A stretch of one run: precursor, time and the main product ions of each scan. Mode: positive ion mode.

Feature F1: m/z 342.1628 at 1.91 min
33-100% at m/z 59.0514; 85.0974; 87.0438; 89.0559; 296.3077.

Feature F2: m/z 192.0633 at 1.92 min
33-100% at m/z 92.0525; 106.0733; 108.0829; 120.0846; 121.0876; 128.0473; 134.0618; 146.0731; 149.0621; 150.0898.

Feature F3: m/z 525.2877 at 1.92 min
33-100% at m/z 525.2841.
0-8% at m/z 523.6364.

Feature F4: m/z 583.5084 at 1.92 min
33-100% at m/z 97.0642; 109.0962; 135.1116; 256.2442; 256.2577; 279.2650; 338.3255; 548.3370.

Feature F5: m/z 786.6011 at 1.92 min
33-100% at m/z 184.0740; 786.5997.

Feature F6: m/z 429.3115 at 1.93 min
33-100% at m/z 95.0836; 121.0968; 183.1542; 200.1964; 225.9984; 268.3047; 283.2476; 326.2837; 412.2704; 429.3171.

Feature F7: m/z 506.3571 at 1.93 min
33-100% at m/z 104.1098; 133.0873; 240.1102; 417.0979.

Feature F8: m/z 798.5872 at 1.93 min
33-100% at m/z 184.0720; 739.4623.
8-33% at m/z 615.4599.
0-8% at m/z 60.0795; 86.0959; 162.9471; 162.9578; 185.0743; 185.0838; 186.0774; 313.2752; 615.4808; 657.5576; 742.5646.

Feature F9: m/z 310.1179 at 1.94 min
33-100% at m/z 71.0867; 95.0836; 101.0598; 132.0534.

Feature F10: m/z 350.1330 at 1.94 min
33-100% at m/z 45.0331; 84.0571; 89.0585; 173.0675; 218.0816; 244.2257; 306.1285.

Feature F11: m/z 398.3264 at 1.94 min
33-100% at m/z 85.0313; 256.2665; 398.3212.
8-33% at m/z 69.0694; 85.0222.

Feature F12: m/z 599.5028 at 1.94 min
33-100% at m/z 121.1014; 313.2603; 313.2802.

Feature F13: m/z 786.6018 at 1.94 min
33-100% at m/z 184.0720; 786.5993.

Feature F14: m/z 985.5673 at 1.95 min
33-100% at m/z 786.5638; 786.5914.
8-33% at m/z 184.0644; 184.0796; 782.5491; 782.5727; 782.5963; 985.5549.
0-8% at m/z 780.5535; 782.5137; 786.5363; 845.5927; 869.5046; 982.4604.

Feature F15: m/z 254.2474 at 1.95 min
33-100% at m/z 55.0505; 56.0486; 67.0522; 69.0694; 81.0706; 82.0644; 83.0808; 111.0792; 224.2379; 236.2241; 254.2504.

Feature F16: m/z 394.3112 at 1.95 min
33-100% at m/z 89.0572; 288.2549.
8-33% at m/z 133.0824; 244.2323; 288.2692; 332.2785.

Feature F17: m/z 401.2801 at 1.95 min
33-100% at m/z 85.0274; 86.0268; 89.0572; 133.0840; 240.2409; 255.2193; 298.2507; 298.2652; 342.2759; 401.2742.

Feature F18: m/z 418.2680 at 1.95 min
33-100% at m/z 133.0889.

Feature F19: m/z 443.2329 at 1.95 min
33-100% at m/z 443.2320.
8-33% at m/z 415.1744; 415.1973.

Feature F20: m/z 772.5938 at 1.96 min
33-100% at m/z 184.0739; 772.5963.
0-8% at m/z 86.0946; 185.0724; 631.5617; 631.5829; 729.5035; 770.1804.

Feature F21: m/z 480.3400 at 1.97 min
33-100% at m/z 104.1055; 104.1141; 240.0972; 480.3336.
8-33% at m/z 97.0960; 184.0663; 339.2539; 339.2746.

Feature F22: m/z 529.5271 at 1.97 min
33-100% at m/z 256.2665; 284.2867.
8-33% at m/z 122.0714; 228.2219; 312.3358; 529.5339.
0-8% at m/z 152.0674; 228.2432; 408.2771; 408.3055; 469.1917.

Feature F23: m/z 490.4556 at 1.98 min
33-100% at m/z 351.3147; 490.4515.
8-33% at m/z 58.0632; 140.1412; 351.3489; 377.3468; 417.3480.
0-8% at m/z 177.1044.

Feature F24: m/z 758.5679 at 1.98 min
33-100% at m/z 184.0703; 758.5765.

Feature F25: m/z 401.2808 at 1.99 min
33-100% at m/z 85.0301.
8-33% at m/z 85.0353; 85.0962; 86.0321; 89.0560; 240.2738; 255.2151; 281.2223; 298.2485; 298.2655; 298.2922; 384.2542.

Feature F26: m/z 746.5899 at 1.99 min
33-100% at m/z 184.0722.
0-8% at m/z 86.0946; 185.0859; 605.5374; 605.5650; 716.5742.

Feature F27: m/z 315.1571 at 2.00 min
33-100% at m/z 126.0515; 130.0634; 130.0746; 147.0990; 157.0726; 159.0796; 227.0918; 240.0841; 297.3461; 298.1245.

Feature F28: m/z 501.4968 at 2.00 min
33-100% at m/z 256.2687.
8-33% at m/z 284.2891.
0-8% at m/z 122.0667; 228.2389; 257.8300; 284.2986; 333.3167.

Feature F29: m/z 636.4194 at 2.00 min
33-100% at m/z 184.0758.
8-33% at m/z 133.0792; 133.0905; 134.0829; 256.2462; 477.3355; 495.4210.

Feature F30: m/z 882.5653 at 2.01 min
33-100% at m/z 59.0697; 184.0701; 222.1071; 305.9760; 354.1276; 564.3151; 695.4370; 780.5298; 797.4906; 797.5104; 797.5382; 824.5017; 824.5380; 824.5905.

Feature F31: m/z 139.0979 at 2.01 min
33-100% at m/z 57.0684; 91.0535; 93.0651; 94.0328.

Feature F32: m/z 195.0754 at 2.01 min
33-100% at m/z 45.0303; 45.0397; 79.0539; 89.0572; 125.0737; 129.0637; 149.0174; 163.0386.

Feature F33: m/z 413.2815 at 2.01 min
33-100% at m/z 252.2646; 310.2358; 310.2729.
8-33% at m/z 67.0534; 170.0838; 293.2267; 310.2977.

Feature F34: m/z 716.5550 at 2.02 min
33-100% at m/z 184.0701.
8-33% at m/z 575.4994; 575.5197.
0-8% at m/z 86.0919; 89.0585; 339.3004; 476.3076; 476.3352; 480.3182; 503.3153; 714.3332.

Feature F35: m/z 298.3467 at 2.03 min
33-100% at m/z 136.0623.
0-8% at m/z 61.0100; 75.0260; 97.0255.

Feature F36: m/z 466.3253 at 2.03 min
33-100% at m/z 104.1113; 133.0857; 177.1099; 294.3058; 294.3178; 312.3284; 343.0225; 393.0829; 448.3203; 466.3229.

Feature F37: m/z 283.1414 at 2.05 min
33-100% at m/z 45.0350; 151.1019.
8-33% at m/z 89.0572; 115.0807; 169.0791; 265.2656.

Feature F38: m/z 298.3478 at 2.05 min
33-100% at m/z 136.0622.
0-8% at m/z 61.0089.

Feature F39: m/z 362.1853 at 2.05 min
33-100% at m/z 116.0475; 270.2646.

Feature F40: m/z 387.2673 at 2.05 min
33-100% at m/z 226.2581; 284.2558.
8-33% at m/z 69.0670; 87.0280; 97.1043; 112.0364; 112.0453; 130.0489; 226.2434; 267.2146; 370.2418; 370.2580; 387.2647.
0-8% at m/z 55.0505.

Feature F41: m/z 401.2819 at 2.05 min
33-100% at m/z 85.0299; 298.2529; 298.2820.
8-33% at m/z 45.0340; 89.0558; 89.0664; 130.0489; 133.0791; 183.1389; 240.2560; 255.2012; 281.2242; 284.2392; 298.2311.

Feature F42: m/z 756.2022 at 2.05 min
33-100% at m/z 184.0719.
8-33% at m/z 86.0984; 697.4429.
0-8% at m/z 390.2487; 571.4710; 572.4523; 572.4792; 573.4514; 573.4951; 615.5153; 615.5501; 696.4302; 730.5282; 730.5700.

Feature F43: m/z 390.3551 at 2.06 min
33-100% at m/z 292.3032; 298.2917; 312.1295; 312.1469; 390.3515.
8-33% at m/z 149.1289; 231.0732; 280.1130; 311.1273; 372.3376.

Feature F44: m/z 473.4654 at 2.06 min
33-100% at m/z 200.2022; 228.2282; 256.2596; 284.2913.

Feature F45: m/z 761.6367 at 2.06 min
33-100% at m/z 184.0738.
8-33% at m/z 185.0780.

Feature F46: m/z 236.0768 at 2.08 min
33-100% at m/z 165.0617.
8-33% at m/z 120.0507; 208.1414.
0-8% at m/z 43.0156; 87.0399; 87.0950; 107.0496; 114.1211; 114.1346; 115.1321; 120.0369; 123.0376; 124.0481; 149.0330.

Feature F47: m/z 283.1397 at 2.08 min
33-100% at m/z 151.0935.
8-33% at m/z 45.0265; 57.0727; 69.0671; 89.0573; 134.0667.

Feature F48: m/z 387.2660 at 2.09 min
33-100% at m/z 284.2396; 284.2609.
8-33% at m/z 101.0345; 107.0903; 116.0582; 130.0491; 162.0211; 226.2458; 226.2712; 267.2012.
0-8% at m/z 55.0131; 55.0516; 57.0706; 67.0500.

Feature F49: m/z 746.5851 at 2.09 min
33-100% at m/z 184.0703; 746.5875.
8-33% at m/z 732.5741.
0-8% at m/z 605.5649.

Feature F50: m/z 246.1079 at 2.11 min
33-100% at m/z 44.0512; 55.0516; 57.0664; 58.9921; 67.0535; 69.0706; 70.0633; 81.0682; 83.0847; 86.9888; 87.0242; 88.0708; 101.0416; 105.0037.

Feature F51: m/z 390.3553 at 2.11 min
33-100% at m/z 88.0734; 160.1112; 292.2773; 292.3085; 298.3116; 312.1250.

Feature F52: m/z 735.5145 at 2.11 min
33-100% at m/z 184.0703; 185.0706.
8-33% at m/z 186.0776.
0-8% at m/z 86.0946; 124.9984; 187.0680; 187.0891; 188.0553; 730.5028; 730.5256; 730.5522; 733.2590.

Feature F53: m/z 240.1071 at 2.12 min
33-100% at m/z 45.0303; 81.0391; 81.0505; 96.0439; 98.9828; 122.0669; 152.0537; 152.0762; 154.0616.

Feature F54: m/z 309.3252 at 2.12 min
33-100% at m/z 148.1098; 148.1235; 206.0928.

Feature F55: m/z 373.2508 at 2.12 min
33-100% at m/z 73.0443; 85.0262; 86.0307; 97.1044; 116.0128; 149.0502; 162.0122; 184.0836; 212.2301; 227.1810; 253.1986; 270.2326; 270.2557; 373.2470.

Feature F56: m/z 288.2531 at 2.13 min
33-100% at m/z 116.0673; 124.0857.
8-33% at m/z 57.0685; 116.0734; 182.0834; 217.1407; 242.2535; 258.2818.

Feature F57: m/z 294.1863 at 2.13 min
33-100% at m/z 162.0766.
8-33% at m/z 160.1058; 161.1191; 162.0623; 162.0856.

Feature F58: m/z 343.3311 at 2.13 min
33-100% at m/z 240.2237; 282.2743.
8-33% at m/z 282.3144; 326.2941.

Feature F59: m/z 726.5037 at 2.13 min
33-100% at m/z 726.5127.
8-33% at m/z 363.2751; 364.2480; 543.4321; 585.5386; 667.4431; 667.4794; 667.5229.
0-8% at m/z 146.9815; 363.2965; 542.4957; 543.4158; 543.4780; 666.4741.

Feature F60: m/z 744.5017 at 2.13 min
33-100% at m/z 184.0722; 603.5196.
8-33% at m/z 744.5118.
0-8% at m/z 504.3188; 685.4351; 726.5051.

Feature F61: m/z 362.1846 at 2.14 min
33-100% at m/z 362.1884.
8-33% at m/z 270.2650; 318.1092; 318.1292.
0-8% at m/z 88.0708; 97.0269; 116.0552; 270.2857; 282.2813; 304.1013; 314.2935; 344.3018.

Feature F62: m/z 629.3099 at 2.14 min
33-100% at m/z 629.3006.
8-33% at m/z 341.2942; 342.3126.
0-8% at m/z 81.0707; 85.1001; 93.0719; 265.2477; 339.2826.

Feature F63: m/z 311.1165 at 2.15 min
33-100% at m/z 67.0534; 122.0700; 134.0586; 135.1231; 152.0745; 162.0319; 223.0969; 224.0045; 225.8359; 226.9862; 265.1013; 293.1138; 295.1140; 311.1129.

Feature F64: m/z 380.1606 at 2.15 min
33-100% at m/z 46.0669; 89.0573; 263.0848.

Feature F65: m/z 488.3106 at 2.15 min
33-100% at m/z 488.3779.

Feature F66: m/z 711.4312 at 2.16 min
33-100% at m/z 162.9562; 184.0798; 652.4440; 652.4943; 706.5582; 706.5694.
8-33% at m/z 706.5993; 711.4224.

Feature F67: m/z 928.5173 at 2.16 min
33-100% at m/z 184.0703; 725.5055; 725.5358; 782.5026.

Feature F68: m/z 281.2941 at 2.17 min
33-100% at m/z 281.2977.
0-8% at m/z 59.9881; 71.0465; 72.0760; 73.0467; 88.0180; 116.0431; 136.0640; 148.0807; 149.0176; 151.0262; 151.0331; 165.0635.

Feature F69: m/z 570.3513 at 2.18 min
33-100% at m/z 89.0586; 104.1013; 104.1142; 131.0639; 133.0955; 177.1119; 184.0741; 184.0874; 371.2083; 371.2299.

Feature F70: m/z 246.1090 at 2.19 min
33-100% at m/z 44.0485; 55.0538; 58.9953; 67.0558; 69.0671; 76.0201; 81.0708; 83.0822; 86.9836; 87.0282; 88.0234; 88.0788; 142.1630; 200.1609.

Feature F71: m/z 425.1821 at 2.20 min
33-100% at m/z 59.0590; 160.0313; 335.1181.
8-33% at m/z 234.0567; 293.2392.

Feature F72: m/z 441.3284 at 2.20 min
33-100% at m/z 102.0925; 140.1379; 266.9901.

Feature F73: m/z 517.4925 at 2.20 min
33-100% at m/z 224.2361; 272.2648.

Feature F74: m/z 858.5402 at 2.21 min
33-100% at m/z 740.5492; 782.5268; 799.4734; 799.5251.

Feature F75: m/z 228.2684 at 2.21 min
33-100% at m/z 41.0407; 43.0543; 55.0496; 57.0675; 67.0512; 70.0633; 71.0821; 71.0868; 81.0631; 81.0707; 95.0823; 98.9786; 109.0992; 228.2711.

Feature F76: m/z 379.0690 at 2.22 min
33-100% at m/z 45.0350; 73.0672; 80.0554; 87.0399; 89.0653; 102.0683; 177.1063; 204.0002.

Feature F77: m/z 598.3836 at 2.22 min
33-100% at m/z 184.0703; 313.2806.

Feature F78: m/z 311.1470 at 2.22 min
33-100% at m/z 81.0758; 122.0778; 123.0735; 136.0755; 162.0302.

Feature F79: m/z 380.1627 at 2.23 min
33-100% at m/z 46.0650; 57.0685; 89.0600; 90.0520; 133.0874; 160.0365; 176.0569.

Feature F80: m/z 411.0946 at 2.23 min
33-100% at m/z 75.0455; 113.0010; 204.0042; 204.0202.
8-33% at m/z 57.0664; 75.0370; 85.0949; 202.0100.

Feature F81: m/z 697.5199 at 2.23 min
33-100% at m/z 638.4285; 638.4711; 697.5184.
8-33% at m/z 131.0688; 133.0793; 177.1119; 310.1941; 514.4423; 514.4615; 592.3558; 657.3458; 680.3860.

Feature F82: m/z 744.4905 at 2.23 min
33-100% at m/z 184.0760; 603.5370.
0-8% at m/z 86.0960; 603.5992; 685.4133; 685.4353.

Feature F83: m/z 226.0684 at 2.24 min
33-100% at m/z 79.0515; 81.0720; 91.0616; 107.0496; 120.0523; 209.1014.

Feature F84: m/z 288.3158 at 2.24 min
33-100% at m/z 44.0484; 124.0841; 286.3045; 288.3172.
8-33% at m/z 60.0447; 70.0598; 217.1324; 268.3003.

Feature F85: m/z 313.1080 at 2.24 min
33-100% at m/z 55.0548; 57.0664; 89.0600; 91.0509; 97.0989; 136.0591; 213.1052; 295.2034.

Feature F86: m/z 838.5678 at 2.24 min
33-100% at m/z 184.0684; 184.0817; 653.5357; 655.4734; 779.4866; 779.5416; 780.5188; 780.5698.

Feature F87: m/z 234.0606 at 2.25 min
33-100% at m/z 86.0933; 114.1256.
8-33% at m/z 105.0670; 155.0662; 186.1849.
0-8% at m/z 44.0494; 45.0331; 57.0717; 58.0643; 72.0783; 88.0721; 100.1100; 111.0393; 127.0808.

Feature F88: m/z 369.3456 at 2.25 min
33-100% at m/z 70.0621; 90.0533; 91.0589; 98.0581; 116.0401; 160.0383; 162.0390; 204.0362; 219.0415; 219.0582.
8-33% at m/z 83.0488; 114.0311; 116.0628; 130.0427.

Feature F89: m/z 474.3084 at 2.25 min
33-100% at m/z 89.0586; 133.0809.

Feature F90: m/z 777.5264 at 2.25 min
33-100% at m/z 184.0665; 365.2409; 385.2768; 386.2566; 386.2815; 387.2930; 388.2947; 388.3141; 390.2743; 392.2729; 393.2755; 414.3248; 759.5598; 777.5341.

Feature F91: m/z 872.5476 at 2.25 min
33-100% at m/z 872.5536.
8-33% at m/z 133.0777; 184.0645; 184.0779; 754.5065; 754.5335; 771.5115; 813.4477; 813.4958; 813.5278; 814.5542; 846.6112; 855.4946; 855.5275.

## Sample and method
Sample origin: Homo sapiens
Mass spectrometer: ABI Sciex 6600 TripleTOF
Strain: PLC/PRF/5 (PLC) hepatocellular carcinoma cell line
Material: Cultured cells
Genotype: wild type
Run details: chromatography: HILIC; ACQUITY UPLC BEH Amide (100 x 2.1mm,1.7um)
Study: A Mammalian Conserved Circular RNA CircLARP2 Regulates Hepatocellular Carcinoma Metastasis and Lipid Metabolism (Part 1)
